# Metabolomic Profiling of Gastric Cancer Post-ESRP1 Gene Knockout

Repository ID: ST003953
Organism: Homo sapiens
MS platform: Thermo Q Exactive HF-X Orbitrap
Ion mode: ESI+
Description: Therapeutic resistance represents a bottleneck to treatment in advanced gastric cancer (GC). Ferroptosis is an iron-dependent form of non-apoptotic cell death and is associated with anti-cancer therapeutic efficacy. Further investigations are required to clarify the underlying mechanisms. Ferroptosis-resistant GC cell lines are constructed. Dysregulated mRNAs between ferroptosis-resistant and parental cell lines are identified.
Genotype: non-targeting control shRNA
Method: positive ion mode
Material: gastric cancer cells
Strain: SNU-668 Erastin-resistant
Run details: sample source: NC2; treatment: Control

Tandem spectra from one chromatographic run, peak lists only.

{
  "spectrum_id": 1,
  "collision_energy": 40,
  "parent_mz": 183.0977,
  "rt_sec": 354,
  "mass_to_charge": [56.943, 58.998, 77.009, 82.014, 99.029, 100.024, 101.026, 101.977, 105.034, 113.964, 117.040, 118.035, 118.991, 119.055, 119.988, 135.051, 137.066, 137.998, 140.055, 141.959, 142.072, 165.978],
  "intensity": [102, 419, 118, 599, 233, 999, 132, 216, 859, 427, 708, 188, 228, 321, 580, 146, 162, 196, 314, 144, 121, 224]
}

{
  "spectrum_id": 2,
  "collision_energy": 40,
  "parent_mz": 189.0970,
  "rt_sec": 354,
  "mass_to_charge": [68.983, 69.983, 86.993, 87.994, 105.003, 106.004, 123.014, 129.041, 147.050, 148.051, 165.059],
  "intensity": [556, 62, 999, 114, 741, 98, 47, 41, 351, 56, 46]
}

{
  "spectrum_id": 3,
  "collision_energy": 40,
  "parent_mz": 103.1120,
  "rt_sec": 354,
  "mass_to_charge": [60.081, 61.085, 62.024, 71.030, 80.035, 82.014, 83.015, 100.024, 101.025],
  "intensity": [99, 103, 326, 999, 73, 321, 38, 383, 45]
}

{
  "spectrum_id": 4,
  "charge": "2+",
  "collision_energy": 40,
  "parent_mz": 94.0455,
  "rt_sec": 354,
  "mass_to_charge": [62.024, 62.525, 63.023, 71.030, 71.530, 72.028, 82.014, 82.537, 100.024],
  "intensity": [613, 108, 83, 999, 169, 145, 116, 31, 83]
}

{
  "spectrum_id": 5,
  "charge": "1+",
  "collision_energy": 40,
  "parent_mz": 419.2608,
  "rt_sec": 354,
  "mass_to_charge": [418.998, 419.261, 419.463],
  "intensity": [5, 999, 7]
}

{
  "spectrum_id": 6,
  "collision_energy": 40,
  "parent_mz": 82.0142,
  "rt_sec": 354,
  "mass_to_charge": [55.055, 62.024, 71.030, 80.035, 82.014],
  "intensity": [216, 511, 999, 31, 127]
}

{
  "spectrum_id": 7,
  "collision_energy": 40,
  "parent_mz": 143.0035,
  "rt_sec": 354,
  "mass_to_charge": [58.066, 58.998, 59.999, 60.951, 60.996, 61.952, 79.006, 83.015, 84.011, 98.059, 100.024, 100.076, 101.026, 101.977, 102.022, 102.978, 118.041, 119.037, 119.988, 120.989, 131.063, 137.998],
  "intensity": [132, 83, 174, 617, 190, 37, 49, 88, 86, 49, 41, 39, 171, 431, 134, 58, 119, 136, 999, 106, 58, 374]
}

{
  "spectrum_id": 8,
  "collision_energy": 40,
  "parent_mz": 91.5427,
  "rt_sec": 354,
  "mass_to_charge": [65.039, 71.030, 73.047, 82.014],
  "intensity": [665, 730, 555, 999]
}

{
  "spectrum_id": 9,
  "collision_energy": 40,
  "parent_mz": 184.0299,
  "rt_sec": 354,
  "mass_to_charge": [59.999, 60.951, 82.014, 83.015, 84.011, 93.058, 99.029, 100.026, 101.026, 101.977, 102.022, 117.040, 118.040, 119.018, 119.037, 119.988, 137.998, 141.057, 143.003, 145.034, 157.071, 165.978],
  "intensity": [93, 238, 90, 152, 131, 131, 224, 101, 231, 534, 141, 445, 134, 85, 117, 999, 338, 90, 118, 141, 143, 361]
}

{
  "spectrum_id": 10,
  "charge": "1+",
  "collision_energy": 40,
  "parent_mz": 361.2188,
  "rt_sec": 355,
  "mass_to_charge": [361.219, 361.427],
  "intensity": [999, 5]
}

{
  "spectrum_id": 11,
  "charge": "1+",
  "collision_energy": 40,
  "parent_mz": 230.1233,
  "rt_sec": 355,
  "mass_to_charge": [57.070, 68.983, 69.984, 82.015, 86.993, 87.994, 100.024, 105.003, 106.003, 110.009, 128.019, 129.021, 129.040, 142.032, 146.032, 147.008, 147.050, 148.053, 165.062, 170.066, 184.954, 214.963],
  "intensity": [65, 579, 55, 107, 999, 72, 88, 537, 57, 221, 499, 83, 96, 53, 53, 96, 871, 147, 146, 231, 53, 90]
}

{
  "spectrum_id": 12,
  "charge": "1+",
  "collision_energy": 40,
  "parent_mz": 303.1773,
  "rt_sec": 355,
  "mass_to_charge": [91.054, 98.978, 116.988, 144.983, 154.968, 162.994, 172.979, 173.979, 179.975, 182.963, 190.988, 191.988, 200.973, 201.975, 212.775, 218.983, 219.985, 237.971, 243.018, 261.030, 262.031, 303.177],
  "intensity": [9, 13, 10, 12, 13, 11, 41, 8, 9, 11, 45, 12, 95, 20, 20, 252, 50, 28, 11, 78, 20, 999]
}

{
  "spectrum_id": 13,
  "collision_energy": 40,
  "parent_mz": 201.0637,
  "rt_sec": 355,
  "mass_to_charge": [58.954, 58.998, 76.964, 94.975, 99.029, 99.980, 100.023, 117.039, 117.990, 118.065, 118.992, 119.055, 119.072, 136.001, 137.021, 141.006, 155.042, 156.038, 157.071, 160.038, 178.048, 190.989],
  "intensity": [244, 123, 567, 102, 88, 506, 68, 165, 999, 86, 112, 125, 72, 281, 198, 82, 150, 767, 89, 127, 106, 83]
}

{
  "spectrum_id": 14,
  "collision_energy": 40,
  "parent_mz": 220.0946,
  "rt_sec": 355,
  "mass_to_charge": [58.954, 76.964, 77.965, 89.061, 94.975, 99.980, 117.040, 117.990, 118.993, 119.056, 136.000, 137.000, 137.021, 155.032, 156.034, 157.071, 160.037, 161.039, 178.047, 179.069, 197.077, 205.159],
  "intensity": [181, 999, 107, 54, 121, 252, 49, 507, 70, 53, 155, 47, 385, 419, 42, 59, 177, 45, 189, 59, 85, 71]
}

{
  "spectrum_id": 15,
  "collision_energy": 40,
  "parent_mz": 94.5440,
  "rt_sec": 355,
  "mass_to_charge": [62.024, 63.023, 71.030, 72.028, 82.014],
  "intensity": [700, 122, 999, 187, 133]
}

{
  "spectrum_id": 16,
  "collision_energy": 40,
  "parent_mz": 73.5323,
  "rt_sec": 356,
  "mass_to_charge": [55.055, 56.050, 62.024, 62.525, 63.023, 71.030, 71.530, 72.028],
  "intensity": [71, 54, 411, 70, 47, 999, 188, 107]
}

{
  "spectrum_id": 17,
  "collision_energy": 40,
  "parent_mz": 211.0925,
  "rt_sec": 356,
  "mass_to_charge": [59.050, 68.983, 69.984, 82.014, 83.015, 86.993, 87.994, 100.024, 105.003, 106.004, 110.009, 111.009, 128.019, 129.021, 129.039, 146.030, 147.009, 147.050, 148.053, 151.036, 165.061, 170.067],
  "intensity": [42, 536, 69, 239, 34, 739, 91, 146, 417, 50, 450, 57, 999, 154, 47, 69, 41, 554, 70, 71, 88, 101]
}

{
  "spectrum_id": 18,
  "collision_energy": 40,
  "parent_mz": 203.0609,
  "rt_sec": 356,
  "mass_to_charge": [57.071, 58.998, 59.999, 60.951, 78.961, 82.014, 96.972, 99.030, 100.025, 101.026, 101.977, 117.040, 118.041, 119.988, 120.988, 121.044, 137.998, 139.019, 143.004, 157.032, 162.034, 180.046],
  "intensity": [95, 128, 74, 273, 603, 74, 119, 96, 85, 75, 472, 191, 99, 999, 94, 85, 361, 196, 105, 179, 139, 135]
}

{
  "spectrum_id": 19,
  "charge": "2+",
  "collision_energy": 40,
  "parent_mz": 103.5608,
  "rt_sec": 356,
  "mass_to_charge": [60.081, 61.084, 62.024, 62.525, 63.023, 71.030, 71.530, 72.028, 80.036, 80.536, 82.014, 82.538, 83.015, 84.012, 100.025, 101.025, 102.022, 118.036],
  "intensity": [120, 107, 394, 73, 48, 999, 195, 131, 66, 40, 306, 56, 40, 41, 355, 59, 54, 33]
}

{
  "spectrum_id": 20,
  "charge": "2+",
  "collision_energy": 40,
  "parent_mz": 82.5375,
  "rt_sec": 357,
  "mass_to_charge": [55.055, 62.024, 62.525, 63.023, 71.030, 71.530, 72.028, 80.035, 100.025],
  "intensity": [340, 464, 77, 55, 999, 185, 117, 38, 107]
}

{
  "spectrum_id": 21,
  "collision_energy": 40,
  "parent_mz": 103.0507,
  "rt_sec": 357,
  "mass_to_charge": [60.081, 61.085, 62.024, 71.030, 80.035, 82.014, 83.014, 100.024, 101.025, 103.054],
  "intensity": [140, 153, 346, 999, 89, 330, 31, 329, 46, 55]
}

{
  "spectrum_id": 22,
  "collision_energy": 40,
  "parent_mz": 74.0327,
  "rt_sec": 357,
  "mass_to_charge": [56.050, 62.024, 62.525, 63.023, 71.030, 71.530, 72.028],
  "intensity": [85, 372, 72, 48, 999, 171, 149]
}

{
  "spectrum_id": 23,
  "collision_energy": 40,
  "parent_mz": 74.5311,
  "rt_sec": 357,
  "mass_to_charge": [56.050, 56.056, 56.852, 58.029, 62.525, 63.023, 63.699, 67.521, 71.030, 71.530, 72.028],
  "intensity": [435, 76, 74, 120, 329, 313, 82, 95, 132, 999, 840]
}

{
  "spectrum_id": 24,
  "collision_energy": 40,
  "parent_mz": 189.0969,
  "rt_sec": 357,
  "mass_to_charge": [68.983, 69.983, 86.993, 87.994, 105.003, 106.004, 123.014, 123.991, 129.040, 147.050, 148.051, 165.061],
  "intensity": [512, 63, 999, 104, 773, 87, 47, 31, 42, 336, 55, 50]
}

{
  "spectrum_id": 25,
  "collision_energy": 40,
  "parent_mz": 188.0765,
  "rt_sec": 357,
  "mass_to_charge": [68.983, 86.993, 100.024, 105.003, 110.008, 118.065, 122.994, 123.014, 123.991, 128.019, 129.040, 146.030, 146.060, 147.050, 165.064],
  "intensity": [577, 999, 40, 854, 42, 52, 35, 51, 39, 119, 48, 82, 115, 408, 63]
}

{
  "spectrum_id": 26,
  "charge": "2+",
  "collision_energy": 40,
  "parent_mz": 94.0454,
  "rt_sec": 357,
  "mass_to_charge": [62.024, 62.525, 63.023, 71.030, 71.530, 72.028, 82.014, 82.537, 100.025],
  "intensity": [610, 103, 78, 999, 183, 144, 111, 31, 82]
}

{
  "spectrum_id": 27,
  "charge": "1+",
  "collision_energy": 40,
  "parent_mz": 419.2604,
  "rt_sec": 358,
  "mass_to_charge": [418.993, 419.261],
  "intensity": [6, 999]
}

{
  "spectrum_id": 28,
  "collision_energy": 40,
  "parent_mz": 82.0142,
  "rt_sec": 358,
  "mass_to_charge": [55.055, 62.024, 71.030, 80.035, 82.014],
  "intensity": [338, 390, 999, 47, 120]
}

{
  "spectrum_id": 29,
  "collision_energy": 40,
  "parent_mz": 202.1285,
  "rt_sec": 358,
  "mass_to_charge": [58.998, 60.951, 77.965, 78.961, 82.014, 99.029, 100.024, 100.981, 101.977, 117.040, 118.065, 118.991, 119.056, 119.073, 119.988, 137.066, 137.998, 139.018, 140.056, 156.038, 157.068, 162.035],
  "intensity": [174, 131, 90, 243, 74, 121, 102, 71, 213, 212, 105, 152, 154, 89, 400, 77, 153, 72, 75, 999, 99, 74]
}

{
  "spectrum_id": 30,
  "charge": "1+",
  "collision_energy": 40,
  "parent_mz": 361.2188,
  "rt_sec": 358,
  "mass_to_charge": [361.219, 361.384, 361.426],
  "intensity": [999, 9, 6]
}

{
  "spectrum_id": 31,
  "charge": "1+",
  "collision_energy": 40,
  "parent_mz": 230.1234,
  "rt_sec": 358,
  "mass_to_charge": [57.071, 68.983, 69.983, 82.014, 86.993, 87.994, 100.024, 105.003, 105.033, 110.008, 128.019, 145.035, 147.009, 147.050, 148.052, 165.059, 170.067, 181.034, 184.957, 204.050, 214.961, 215.000],
  "intensity": [73, 610, 66, 96, 999, 112, 98, 524, 71, 193, 552, 70, 97, 825, 149, 166, 113, 229, 74, 104, 98, 103]
}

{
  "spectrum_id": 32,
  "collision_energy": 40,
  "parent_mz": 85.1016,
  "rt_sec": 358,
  "mass_to_charge": [57.071, 58.065, 67.055, 68.025, 69.071, 80.107],
  "intensity": [832, 688, 653, 518, 999, 514]
}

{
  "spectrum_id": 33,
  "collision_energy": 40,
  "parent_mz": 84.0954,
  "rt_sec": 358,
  "mass_to_charge": [53.003, 55.055, 56.050, 56.058, 63.023, 72.028],
  "intensity": [222, 73, 110, 166, 440, 999]
}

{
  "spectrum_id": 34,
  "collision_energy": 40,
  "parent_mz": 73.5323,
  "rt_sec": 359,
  "mass_to_charge": [55.055, 56.050, 62.024, 62.525, 71.030, 71.530, 72.028],
  "intensity": [135, 139, 384, 77, 999, 180, 137]
}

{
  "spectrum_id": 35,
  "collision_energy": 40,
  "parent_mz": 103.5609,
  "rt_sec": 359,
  "mass_to_charge": [58.066, 60.081, 61.078, 61.085, 62.024, 63.023, 71.030, 72.028, 80.035, 82.014, 83.015, 84.012, 100.024, 101.026, 102.022],
  "intensity": [33, 217, 38, 237, 321, 46, 999, 125, 75, 274, 40, 39, 318, 40, 57]
}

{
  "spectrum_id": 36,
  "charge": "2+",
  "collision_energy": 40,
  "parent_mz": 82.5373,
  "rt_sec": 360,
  "mass_to_charge": [55.055, 62.024, 62.525, 63.023, 71.030, 71.530, 72.028, 80.035, 100.024],
  "intensity": [634, 352, 60, 46, 999, 165, 147, 39, 111]
}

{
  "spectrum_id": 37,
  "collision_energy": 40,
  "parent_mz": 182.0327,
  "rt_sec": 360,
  "mass_to_charge": [56.943, 58.954, 58.998, 72.938, 82.014, 97.969, 99.029, 99.980, 100.025, 105.034, 113.964, 114.091, 117.040, 117.991, 118.034, 118.991, 119.055, 136.001, 140.055, 141.006, 141.958, 159.969],
  "intensity": [155, 238, 220, 119, 427, 175, 168, 574, 478, 540, 721, 115, 343, 999, 93, 129, 166, 280, 179, 109, 208, 110]
}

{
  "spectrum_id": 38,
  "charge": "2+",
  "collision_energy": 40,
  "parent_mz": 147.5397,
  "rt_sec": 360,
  "mass_to_charge": [65.039, 93.034, 101.521, 110.527, 111.044, 113.016, 115.519, 121.027, 124.524, 125.025, 125.524, 130.086, 133.529],
  "intensity": [399, 229, 42, 113, 107, 53, 95, 999, 432, 97, 59, 92, 55]
}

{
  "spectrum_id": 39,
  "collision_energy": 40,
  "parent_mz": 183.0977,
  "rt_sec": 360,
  "mass_to_charge": [56.943, 58.998, 72.938, 82.014, 97.969, 99.029, 100.024, 101.977, 105.034, 113.964, 117.040, 118.035, 118.992, 119.055, 119.988, 135.050, 137.066, 137.998, 140.055, 141.958, 142.070, 159.969],
  "intensity": [255, 373, 165, 555, 229, 261, 731, 315, 901, 999, 557, 155, 176, 257, 544, 114, 99, 148, 242, 309, 141, 135]
}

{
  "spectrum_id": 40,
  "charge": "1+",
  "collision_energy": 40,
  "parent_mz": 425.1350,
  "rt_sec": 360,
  "mass_to_charge": [59.049, 213.181, 303.045, 326.206, 344.217, 345.223, 362.229, 363.231, 425.133],
  "intensity": [9, 8, 12, 15, 35, 8, 61, 16, 999]
}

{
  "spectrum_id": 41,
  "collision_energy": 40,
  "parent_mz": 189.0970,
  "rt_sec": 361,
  "mass_to_charge": [68.983, 69.983, 86.993, 87.994, 105.003, 106.005, 123.013, 123.991, 129.040, 147.050, 148.051, 149.023, 165.061],
  "intensity": [556, 64, 999, 124, 787, 102, 40, 43, 46, 363, 72, 336, 71]
}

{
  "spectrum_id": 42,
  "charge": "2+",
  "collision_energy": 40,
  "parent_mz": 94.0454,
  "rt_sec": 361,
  "mass_to_charge": [62.024, 62.525, 63.023, 71.030, 71.530, 72.028, 80.035, 82.014, 82.537, 100.025],
  "intensity": [539, 96, 68, 999, 190, 146, 34, 92, 39, 83]
}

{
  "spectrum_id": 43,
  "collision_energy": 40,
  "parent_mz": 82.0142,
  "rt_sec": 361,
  "mass_to_charge": [53.003, 55.055, 62.024, 71.030, 80.035, 80.058, 82.014],
  "intensity": [35, 680, 385, 999, 38, 33, 107]
}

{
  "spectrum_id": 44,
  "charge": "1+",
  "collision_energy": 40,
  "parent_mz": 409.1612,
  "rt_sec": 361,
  "mass_to_charge": [289.103, 409.161],
  "intensity": [8, 999]
}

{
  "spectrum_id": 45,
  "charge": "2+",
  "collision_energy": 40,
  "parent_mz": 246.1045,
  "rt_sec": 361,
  "mass_to_charge": [88.076, 93.070, 101.008, 121.065, 132.041, 135.116, 145.050, 145.551, 154.055, 154.556, 163.024, 179.055, 181.033, 199.044, 200.923, 204.050, 205.081, 205.578, 221.066, 223.072, 223.939, 233.064],
  "intensity": [87, 412, 85, 999, 110, 94, 581, 163, 480, 158, 97, 193, 477, 122, 192, 184, 245, 96, 203, 107, 231, 101]
}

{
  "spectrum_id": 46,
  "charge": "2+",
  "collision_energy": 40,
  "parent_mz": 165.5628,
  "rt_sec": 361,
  "mass_to_charge": [69.034, 69.045, 93.070, 98.072, 99.028, 100.025, 101.009, 101.025, 117.039, 118.044, 119.019, 120.081, 121.065, 126.042, 131.051, 135.049, 136.064, 138.076, 149.022, 157.035, 179.055, 197.066],
  "intensity": [102, 81, 231, 117, 87, 73, 176, 69, 255, 145, 96, 999, 394, 161, 71, 70, 81, 87, 127, 71, 221, 80]
}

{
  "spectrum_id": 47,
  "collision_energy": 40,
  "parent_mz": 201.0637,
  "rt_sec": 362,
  "mass_to_charge": [58.954, 58.998, 76.964, 94.974, 99.029, 99.980, 117.040, 117.991, 118.065, 118.992, 119.055, 119.072, 136.001, 137.021, 141.006, 155.043, 156.038, 157.070, 160.038, 178.048, 179.055, 197.066],
  "intensity": [225, 129, 533, 82, 90, 501, 160, 889, 109, 118, 88, 118, 249, 179, 82, 267, 999, 78, 145, 120, 292, 132]
}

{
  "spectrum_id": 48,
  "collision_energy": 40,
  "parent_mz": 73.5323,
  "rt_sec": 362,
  "mass_to_charge": [55.055, 56.050, 56.059, 56.428, 60.214, 62.024, 62.525, 71.030, 71.530, 72.028],
  "intensity": [180, 208, 51, 39, 43, 367, 61, 999, 176, 58]
}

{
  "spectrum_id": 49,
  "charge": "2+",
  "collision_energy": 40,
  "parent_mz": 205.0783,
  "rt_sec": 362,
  "mass_to_charge": [91.054, 93.070, 101.009, 113.009, 117.037, 118.044, 118.086, 119.019, 119.048, 121.065, 126.042, 131.018, 132.042, 145.051, 149.023, 154.055, 157.034, 179.055, 188.070, 197.068, 221.064, 233.066],
  "intensity": [151, 691, 179, 145, 134, 203, 124, 100, 106, 999, 203, 132, 119, 273, 500, 250, 110, 461, 123, 149, 262, 101]
}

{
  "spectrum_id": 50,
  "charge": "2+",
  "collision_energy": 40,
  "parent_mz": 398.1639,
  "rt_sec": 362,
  "mass_to_charge": [57.034, 59.050, 69.034, 87.044, 89.060, 105.070, 121.064, 136.037, 147.101, 157.034, 158.050, 158.552, 159.049, 205.143, 218.079, 218.579, 219.078, 278.106, 278.609, 344.217, 362.230, 363.240],
  "intensity": [78, 299, 76, 79, 999, 254, 80, 121, 410, 72, 571, 118, 79, 156, 473, 204, 78, 136, 74, 153, 232, 75]
}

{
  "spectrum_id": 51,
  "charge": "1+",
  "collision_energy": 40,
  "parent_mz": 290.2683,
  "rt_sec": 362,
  "mass_to_charge": [56.050, 57.070, 58.065, 58.073, 70.066, 71.086, 74.061, 88.076, 89.078, 106.086, 107.088, 118.086, 122.081, 165.037, 213.948, 228.230, 235.007, 242.247, 243.248, 253.015, 272.254, 290.267],
  "intensity": [66, 89, 36, 20, 39, 41, 58, 259, 24, 52, 25, 42, 33, 27, 24, 37, 65, 316, 30, 24, 18, 999]
}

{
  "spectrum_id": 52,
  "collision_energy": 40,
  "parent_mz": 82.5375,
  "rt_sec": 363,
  "mass_to_charge": [53.039, 55.055, 62.024, 63.023, 71.030, 72.028, 80.058],
  "intensity": [41, 999, 360, 38, 896, 118, 34]
}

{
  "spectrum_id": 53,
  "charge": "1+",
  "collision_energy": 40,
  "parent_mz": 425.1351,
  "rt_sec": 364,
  "mass_to_charge": [326.204, 344.218, 345.222, 362.229, 363.230, 425.133],
  "intensity": [8, 25, 5, 49, 13, 999]
}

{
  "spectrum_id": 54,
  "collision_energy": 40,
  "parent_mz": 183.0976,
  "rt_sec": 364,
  "mass_to_charge": [56.943, 58.998, 60.951, 72.937, 82.014, 97.969, 99.029, 100.024, 101.977, 105.034, 113.964, 117.040, 118.037, 118.991, 119.056, 119.988, 131.974, 137.998, 140.055, 141.959, 142.072, 159.968],
  "intensity": [223, 194, 71, 149, 336, 248, 133, 462, 176, 740, 999, 334, 81, 120, 133, 342, 132, 105, 168, 312, 69, 155]
}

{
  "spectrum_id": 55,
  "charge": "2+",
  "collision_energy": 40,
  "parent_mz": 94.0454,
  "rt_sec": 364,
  "mass_to_charge": [62.024, 62.525, 63.023, 71.030, 71.530, 72.028, 80.035, 82.014, 82.538, 100.025],
  "intensity": [548, 96, 74, 999, 185, 145, 32, 96, 35, 67]
}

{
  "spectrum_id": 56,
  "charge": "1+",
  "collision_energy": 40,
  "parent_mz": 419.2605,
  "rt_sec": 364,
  "mass_to_charge": [419.261, 419.469],
  "intensity": [999, 7]
}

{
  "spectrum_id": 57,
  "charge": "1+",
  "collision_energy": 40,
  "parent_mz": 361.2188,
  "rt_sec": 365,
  "mass_to_charge": [70.066, 256.263, 300.288, 361.219],
  "intensity": [7, 10, 24, 999]
}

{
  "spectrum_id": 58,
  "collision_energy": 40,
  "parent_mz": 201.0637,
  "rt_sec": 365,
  "mass_to_charge": [58.954, 58.999, 76.964, 77.965, 94.975, 99.030, 99.980, 100.025, 113.964, 117.041, 117.990, 118.066, 118.992, 119.073, 136.001, 137.022, 141.007, 155.048, 156.039, 157.072, 160.038, 178.048],
  "intensity": [204, 71, 416, 58, 69, 58, 382, 59, 75, 130, 737, 108, 100, 120, 262, 137, 66, 262, 999, 71, 90, 87]
}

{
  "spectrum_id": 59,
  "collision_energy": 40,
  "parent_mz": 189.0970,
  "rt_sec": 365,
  "mass_to_charge": [68.983, 69.984, 86.993, 87.994, 88.992, 105.003, 105.071, 106.004, 119.086, 123.013, 123.990, 129.039, 147.049, 148.052, 149.024, 165.061],
  "intensity": [496, 49, 999, 98, 33, 806, 33, 111, 33, 40, 31, 33, 329, 56, 152, 37]
}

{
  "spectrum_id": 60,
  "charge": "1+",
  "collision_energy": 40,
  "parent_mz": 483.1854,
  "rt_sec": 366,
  "mass_to_charge": [68.982, 86.993, 101.008, 113.008, 119.020, 119.086, 129.003, 131.019, 139.023, 143.019, 147.013, 153.003, 157.034, 169.034, 171.013, 187.045, 215.040, 216.042, 233.051, 349.112, 350.115, 483.185],
  "intensity": [51, 55, 177, 98, 67, 673, 199, 80, 71, 88, 112, 70, 115, 117, 115, 60, 689, 103, 83, 999, 246, 267]
}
